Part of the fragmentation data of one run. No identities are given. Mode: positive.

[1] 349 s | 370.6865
strong (>30%): 152.0515 288.1715 342.2188 370.6896
medium (5-30%): 121.0640 122.0640 125.0408 134.0960 137.1125 161.1238 180.0832 181.0922 220.1164 232.0964 255.2531 264.1385 267.1225 274.1634

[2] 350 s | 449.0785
strong (>30%): 134.0958 188.0527 189.0566 219.0945 449.0841
medium (5-30%): 104.8464 135.1023 155.0730 168.1017 173.0277 192.0631 192.9813 209.0272 220.0985 221.0947 262.0005 371.1851 391.1245 413.1038 414.1007 415.1054 438.2655 447.0522
weak (<5%): 131.0820 137.0583 186.0350 204.0844 355.1521

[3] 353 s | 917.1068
strong (>30%): 241.0866 355.1454 382.7301 391.1383 435.0776 447.0705 453.0447 455.0419 469.0699 489.0243 565.9940 664.2428 677.9905 740.4348 789.9684

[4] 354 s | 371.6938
strong (>30%): 119.0829 131.0879 134.0911 140.0516 145.1028 166.0699 171.1152 195.1029 231.0885 250.1821 288.1698 342.2252 371.6979
medium (5-30%): 91.0511 105.0730 121.0672 133.1046 152.0624 159.1198 160.1232 261.1607 282.1310 290.2006 327.1811

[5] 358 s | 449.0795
strong (>30%): 134.0950 188.0521 219.0948 449.0831
medium (5-30%): 54.9509 109.0727 135.0990 151.0550 155.0716 173.0308 186.0405 189.0559 190.0477 204.9014 209.0445 220.1009 221.0928 244.9794 270.1147 355.1442 372.1935 413.1050 414.1033 415.1025 431.8523 447.0423
weak (<5%): 187.0429 292.2082

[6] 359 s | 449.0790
strong (>30%): 134.0965 188.0529 219.0955 449.0826
medium (5-30%): 135.0981 173.0336 174.0285 189.0556 355.1480 413.1099 414.1152 415.1017 447.0465
weak (<5%): 152.0147 154.0642 175.0279 186.0420 191.0482 197.0914 204.0862 220.0990 358.1399 369.1469 416.1100 417.1235

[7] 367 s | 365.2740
strong (>30%): 363.2352
medium (5-30%): 141.0455 154.0565 155.0493 155.0703 164.0456 180.0680 188.0571 222.2287 332.0492 332.1942 354.6888 361.2344 362.2413 363.7034
weak (<5%): 262.1388 298.2088

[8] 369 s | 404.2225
strong (>30%): 178.0690 386.2153 404.2239
medium (5-30%): 129.0682 137.0466 151.1117 152.0518 164.0486 166.0673 192.0876 193.0854 204.0924 220.0762 248.1088 300.1345 354.1877 355.1895 372.1982 374.2010 387.2213
weak (<5%): 153.0577 190.0666 241.0894 272.1105 286.1277 291.1367 302.1604 373.1984

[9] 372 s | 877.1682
strong (>30%): 413.1057 449.0821 450.0880 451.0812
medium (5-30%): 173.0369 188.0524 355.1465 391.1223 392.1316 393.1230 414.1064 415.1030 416.1087 452.0792 453.0738 454.0806
weak (<5%): 106.0737 169.1021 194.1022 219.0941 356.1486 377.1282 377.1745 417.1076 455.0774 653.0897

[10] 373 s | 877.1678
strong (>30%): 413.1067 449.0831 451.0799
medium (5-30%): 188.0525 219.0975 355.1454 391.1185 414.1036 415.1041 416.1078 450.0870 452.0846 453.0754
weak (<5%): 241.0816 356.1465 392.1310 393.1199 454.0762

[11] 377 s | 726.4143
strong (>30%): 726.4195
medium (5-30%): 250.1829 397.1822 723.9120
weak (<5%): 252.1926 265.1361 316.1605 316.2030 325.1707 349.1875 363.2647 371.1811 371.6920 372.2013 387.1975 406.2534 449.0788 451.0618 464.2827 526.2701 549.4048 693.1177 723.4130 724.4286

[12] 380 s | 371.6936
strong (>30%): 121.0653 371.6958
medium (5-30%): 97.0089 105.0679 107.0885 119.0864 129.0669 131.0844 134.0979 140.0507 150.1056 152.0572 159.1152 166.0700 181.0901 261.1749 274.1652 284.1554 288.1739 340.2126 342.2216
weak (<5%): 123.0283 173.1352 223.0769 248.1329 249.9208 283.1568 343.1416

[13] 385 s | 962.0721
strong (>30%): 413.1057 449.0839 451.0806 531.9882 533.9875 534.9918 535.9874
medium (5-30%): 143.0659 188.0493 351.1283 355.1507 391.1360 414.1088 415.1015 417.1107 438.0610 450.0866 452.0797 453.0798 460.0466 497.0223 498.0176 498.0826 499.0147 500.0080 533.0008 534.0596 536.9857

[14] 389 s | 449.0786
strong (>30%): 134.0955 188.0525 219.0950
medium (5-30%): 135.0970 145.0410 173.0305 186.0410 189.0555 190.0488 413.1051 447.0490 449.0806
weak (<5%): 96.0538 109.0620 130.0651 143.0723 168.1012 174.0294 180.9973 187.0426 220.0981 221.0958 333.3443 355.1402 414.1025 437.1790

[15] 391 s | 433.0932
strong (>30%): 134.0961 211.0087 212.0122 213.0078 219.0934 220.0969
medium (5-30%): 109.0626 135.0984 136.1012 145.0368 147.0381 148.0423 173.0350 174.0411 175.0309 176.0326 188.0491 189.0538 189.0855 190.0483 214.0112 221.0898 222.0938 326.2617 394.1518 414.1292 416.1877 431.0903

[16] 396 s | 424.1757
strong (>30%): 134.0960 209.0126 219.0948
medium (5-30%): 113.0157 145.0404 173.0365 188.0514 210.0168 220.0968
weak (<5%): 109.0645 135.1013

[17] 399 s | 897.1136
strong (>30%): 241.0770 413.1073 449.0827 451.0816 469.0279 471.0251
medium (5-30%): 173.0334 214.9661 242.0797 243.0723 356.1452 391.1233 397.0723 414.1045 415.0993 416.1001 450.0872 452.0807 453.0740 470.0262 472.0262 473.0200
weak (<5%): 219.0957 250.9402 374.2911 377.1230 467.0574 468.0495

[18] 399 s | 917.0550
strong (>30%): 241.0768 469.0271 471.0240 472.0271
medium (5-30%): 214.9672 242.0812 243.0776 252.9382 254.9329 374.2564 397.0731 398.0803 399.0642 433.0472 434.0492 470.0292 473.0246 482.0548 589.4648
weak (<5%): 250.9419 321.9314 451.0884 484.9971

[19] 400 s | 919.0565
strong (>30%): 241.0767 469.0279 471.0258
medium (5-30%): 242.0795 252.9346 397.0649 399.0700 433.0487 434.0573 435.0568 453.0582 470.0277 472.0249 473.0178 474.0226 475.0175 677.9810 789.9840

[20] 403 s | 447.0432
strong (>30%): 188.0535
medium (5-30%): 134.0964 173.0312 189.0560 219.0952 447.0468
weak (<5%): 119.0707 135.1010 154.0663 190.0480 413.1080

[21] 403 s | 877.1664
strong (>30%): 413.1064 449.0833 450.0865 451.0807
medium (5-30%): 173.0377 188.0540 355.1526 391.1208 414.1122 415.1010 416.1043 452.0815 453.0772
weak (<5%): 168.1031 356.1464 377.1304 392.1270 393.1205 397.3528 438.3402 464.9569

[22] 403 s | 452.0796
strong (>30%): 134.0962 188.0526 219.0929 449.2846
medium (5-30%): 88.0006 97.0584 119.0711 135.1011 145.0415 173.0322 175.0396 186.0317 189.0580 190.0546 191.0556 204.0782 206.0733 220.0959 221.0894 222.0944 392.1211 413.0997 414.1097 415.1044 449.0830 450.0845 450.2890 452.0796

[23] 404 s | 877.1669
strong (>30%): 413.1064 449.0830 451.0797
medium (5-30%): 188.0545 355.1488 391.1250 414.1104 415.1025 416.1023 450.0828 452.0810 453.0717
weak (<5%): 204.0781 220.1018 356.1562 392.1299 393.1245 394.1308 403.4776 454.0798 877.1648

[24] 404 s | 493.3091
strong (>30%): 493.3141
medium (5-30%): 142.0608 155.0711 188.0511 243.1126 309.1240

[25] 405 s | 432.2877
strong (>30%): 134.0967 211.0100 212.0143 213.0073 219.0946 220.0956 221.0920
medium (5-30%): 109.0670 110.0653 116.0330 135.0975 137.0598 145.0413 147.0366 173.0350 175.0345 188.0510 189.0530 209.0138 210.0167 214.0120 222.0940 223.0964 333.0577 399.1468 429.0939 430.1027 432.2940

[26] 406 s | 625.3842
strong (>30%): 625.3924
medium (5-30%): 203.1597 219.0235 451.0768 577.6697 622.4377 623.3976 623.4664
weak (<5%): 229.1047

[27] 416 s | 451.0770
strong (>30%): 449.0830 449.2875 451.0800
medium (5-30%): 134.0954 145.0393 173.0315 188.0518 189.0552 391.1241 413.1056 414.1108 415.1034
weak (<5%): 109.0638 137.0573 152.0707 168.1013 204.0789 337.1571 355.1508 393.1215 416.1122

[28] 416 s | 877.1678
strong (>30%): 413.1065 449.0836 451.0807
medium (5-30%): 355.1470 391.1244 414.1094 415.1037 450.0864 452.0840 453.0768
weak (<5%): 393.1202 416.1060

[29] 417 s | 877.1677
strong (>30%): 413.1068 449.0842 451.0811
medium (5-30%): 355.1478 391.1248 414.1093 415.1045 450.0864 452.0830 453.0781
weak (<5%): 393.1222 416.1076

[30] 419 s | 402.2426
strong (>30%): 121.1008 134.0995 140.0514 160.1138 175.0439 178.0709 188.0546 195.0712 199.1030 205.1635 219.0876 271.1549 272.1535 292.1282 293.1375 322.1993 372.1999 383.2896 386.2148 390.2236

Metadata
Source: Cyanobacteria
Mass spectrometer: maXis
Preparation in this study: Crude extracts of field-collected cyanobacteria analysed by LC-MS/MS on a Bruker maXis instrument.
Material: field-collected marine cyanobacteria crude extract
Method: maXis LC-MS/MS
Project: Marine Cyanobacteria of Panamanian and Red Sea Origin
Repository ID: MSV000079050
